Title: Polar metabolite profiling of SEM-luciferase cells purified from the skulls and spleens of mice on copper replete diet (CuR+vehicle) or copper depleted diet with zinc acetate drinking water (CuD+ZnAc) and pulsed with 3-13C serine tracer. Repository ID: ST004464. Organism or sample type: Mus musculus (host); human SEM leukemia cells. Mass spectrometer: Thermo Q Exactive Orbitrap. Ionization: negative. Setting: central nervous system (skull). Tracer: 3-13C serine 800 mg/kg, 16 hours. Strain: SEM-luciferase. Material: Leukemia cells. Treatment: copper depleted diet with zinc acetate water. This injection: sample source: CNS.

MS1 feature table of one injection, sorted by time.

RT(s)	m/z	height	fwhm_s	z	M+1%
327	217.021	6.8e5	41	-	-
327	608.976	6.4e5	29	-	-
328	288.042	9.7e5	23	-	-
328	212.076	7.6e5	9	-	-
328	273.006	6.6e5	12	-	-
328	212.018	6.6e5	17	-	-
328	815.924	6.4e5	20	-	-
328	123.986	5.3e5	7	-	-
328	161.036	4.9e5	8	-	-
329	223.083	3.0e6	22	-	-
329	415.010	1.8e6	20	-	-
329	216.015	1.3e6	24	-	-
329	163.062	1.3e6	17	-	-
329	127.004	1.2e6	30	-	-
329	115.004	1.2e6	26	-	-
329	277.010	8.1e5	24	-	-
329	85.004	7.2e5	9	-	-
329	258.092	6.7e5	22	-	-
329	280.068	5.8e5	21	-	-
329	154.982	5.3e5	10	-	-
330	85.030	3.2e6	29	-	-
330	174.013	1.3e6	25	-	-
330	234.985	8.2e5	20	-	-
330	198.986	5.1e5	14	-	-
330	148.034	5.0e5	13	-	-
330	191.040	4.6e5	15	-	-
331	102.020	2.2e6	23	-	-
331	83.014	1.9e6	23	-	-
331	395.174	1.5e6	8	-	-
331	347.027	1.5e6	15	-	-
331	281.052	1.3e6	23	-	-
331	219.015	6.0e5	22	-	-
331	708.148	5.9e5	37	-	-
333	144.002	1.6e6	10	-	-
333	537.010	7.3e5	15	-	-
333	208.986	6.6e5	32	-	-
333	91.717	6.2e5	36	-	-
333	243.063	5.3e5	31	-	-
335	409.044	3.0e6	25	-	-
335	146.083	1.1e6	26	-	-
335	283.988	7.9e5	13	-	-
335	408.049	6.9e5	28	-	-
335	257.872	6.7e5	29	-	-
335	395.047	4.9e5	21	-	-
336	156.001	7.3e5	15	-	-
337	226.997	1.2e6	22	-	-
337	605.004	7.5e5	14	-	-
337	425.005	7.1e5	22	-	-
337	234.970	5.4e5	6	-	-
338	818.596	6.7e5	9	-	-
338	123.987	4.0e5	7	-	-
338	84.332	2.7e5	13	-	-
340	394.760	1.5e6	6	-	-
340	261.975	7.4e5	9	-	-
341	154.015	2.8e6	32	-	-
341	96.009	4.5e5	18	-	-
342	410.962	4.6e5	22	-	-
342	205.975	4.0e5	10	-	-
342	98.992	3.4e5	15	-	-
343	106.996	2.2e6	13	-	-
343	353.976	6.9e5	23	-	-
343	128.072	6.5e5	18	-	-
343	137.025	4.3e5	16	-	-
344	395.172	1.1e6	20	-	-
344	161.036	6.8e5	10	-	-
344	169.988	5.5e5	5	-	-
344	111.020	4.6e5	10	-	-
344	333.020	3.8e5	13	-	-
344	100.012	3.6e5	9	-	-
344	174.041	3.1e5	10	-	-
344	97.041	2.8e5	11	-	-
344	84.332	2.7e5	11	-	-
345	212.003	6.2e5	65	-	-
345	166.015	4.1e5	9	-	-
348	116.075	7.5e5	9	-	-
348	98.025	5.4e5	10	-	-
349	225.997	3.2e5	10	-	-
350	395.184	1.1e6	23	-	-
350	109.041	6.3e5	12	-	-
351	330.048	1.1e6	11	-	-
351	126.968	5.2e5	11	-	-
351	198.075	4.5e5	10	-	-
351	425.005	4.0e5	17	-	-
351	235.978	3.3e5	8	-	-
351	273.006	3.1e5	20	-	-
352	99.009	3.8e6	8	-	-
352	141.017	3.5e6	34	-	-
352	257.996	1.8e6	10	-	-
352	395.178	1.3e6	10	-	-
352	258.094	5.1e5	8	-	-
352	139.023	4.3e5	10	-	-
352	117.069	4.1e5	8	-	-
352	167.989	3.5e5	8	-	-
352	232.994	3.4e5	17	-	-
352	123.987	2.7e5	9	-	-
352	84.332	2.7e5	9	-	-
353	87.885	4.3e6	10	-	-
353	122.086	3.1e6	24	-	-
353	139.990	2.3e6	9	-	-
354	127.004	1.0e6	11	-	-
354	394.762	9.4e5	8	-	-
354	144.067	4.0e5	22	-	-
354	129.031	3.4e5	13	-	-
356	156.996	4.1e5	9	-	-
356	399.963	4.0e5	10	-	-
356	227.202	3.0e5	13	-	-
356	136.994	2.9e5	11	-	-
357	165.077	3.3e6	24	-	-
357	584.979	1.4e6	53	-	-
358	75.009	1.9e6	5	-	-
358	719.040	3.5e5	8	-	-
358	114.089	3.4e5	13	-	-
359	107.992	8.6e5	6	-	-
359	124.994	8.3e5	5	-	-
359	834.905	6.6e5	31	-	-
359	115.053	6.5e5	18	-	-
359	761.971	6.4e5	9	1	48
359	135.971	2.9e5	15	-	-
359	118.076	2.8e5	10	-	-
360	120.070	1.9e6	20	-	-
360	196.060	7.1e5	15	-	-
360	126.020	5.4e5	37	-	-
360	230.048	4.0e5	9	-	-
361	275.022	2.7e6	13	-	-
361	203.038	1.0e6	14	-	-
361	447.060	6.3e5	14	-	-
361	147.067	5.0e5	14	-	-
361	158.015	4.8e5	9	-	-
361	154.049	4.0e5	8	-	-
361	293.033	4.0e5	7	-	-
363	114.059	1.6e6	14	-	-
363	142.051	9.3e5	32	-	-
363	274.026	7.6e5	11	-	-
363	247.027	7.4e5	10	-	-
363	273.043	5.4e5	11	-	-
363	407.065	4.5e5	17	-	-
363	96.009	4.1e5	72	-	-
363	406.995	2.5e5	11	-	-
364	121.030	1.1e6	56	-	-
364	173.027	9.9e5	10	-	-
364	114.052	7.5e5	13	-	-
364	300.018	6.3e5	13	-	-
364	114.062	4.3e5	7	-	-
364	217.053	4.1e5	7	-	-
365	548.970	1.6e6	11	1	28
365	114.061	1.0e6	14	-	-
365	362.043	7.2e5	8	-	-
365	377.055	6.3e5	17	-	-
365	190.044	5.3e5	15	-	-
365	389.014	4.5e5	10	-	-
365	537.010	4.3e5	11	-	-
365	112.041	3.9e5	30	-	-
365	517.213	2.8e5	9	-	-
366	390.038	2.4e6	15	-	-
366	363.039	2.3e6	13	-	-
366	387.822	1.5e6	14	-	-
366	275.042	1.5e6	25	-	-
366	142.015	1.5e6	14	-	-
366	373.023	1.4e6	15	-	-
366	382.966	1.3e6	11	-	-
366	159.011	1.2e6	11	-	-
366	316.740	7.8e5	10	-	-
366	523.076	6.6e5	14	-	-
366	215.838	6.0e5	16	-	-
366	364.973	5.5e5	7	-	-
366	782.951	5.1e5	11	-	-
366	291.054	4.0e5	17	-	-
366	185.057	3.4e5	10	-	-
366	318.053	3.2e5	9	-	-
366	201.982	3.0e5	9	-	-
367	365.037	2.4e6	16	1	20
367	555.023	1.8e6	14	1	24
367	207.052	1.7e6	48	-	-
367	319.049	1.1e6	15	-	-
367	389.821	9.0e5	14	-	-
367	187.073	7.2e5	13	-	-
367	351.961	6.5e5	11	-	-
367	488.993	5.5e5	10	-	-
367	318.933	4.7e5	15	-	-
367	171.067	4.5e5	14	-	-
367	173.046	4.4e5	15	-	-
367	381.032	4.2e5	18	-	-
367	320.063	4.1e5	11	-	-
367	699.013	4.0e5	7	-	-
367	125.995	3.6e5	11	-	-
367	349.060	3.1e5	11	-	-
367	114.024	2.9e5	8	-	-
367	168.028	2.6e5	7	-	-
368	116.036	1.7e6	16	-	-
368	291.037	1.7e6	17	-	-
368	137.025	1.2e6	14	-	-
368	187.026	9.9e5	14	-	-
368	203.020	9.9e5	11	-	-
368	236.006	9.0e5	15	-	-
368	345.065	6.1e5	11	-	-
368	359.003	6.0e5	13	-	-
368	215.068	4.6e5	9	-	-
368	361.060	4.1e5	14	-	-
368	154.981	3.3e5	8	-	-
368	389.074	3.2e5	9	-	-
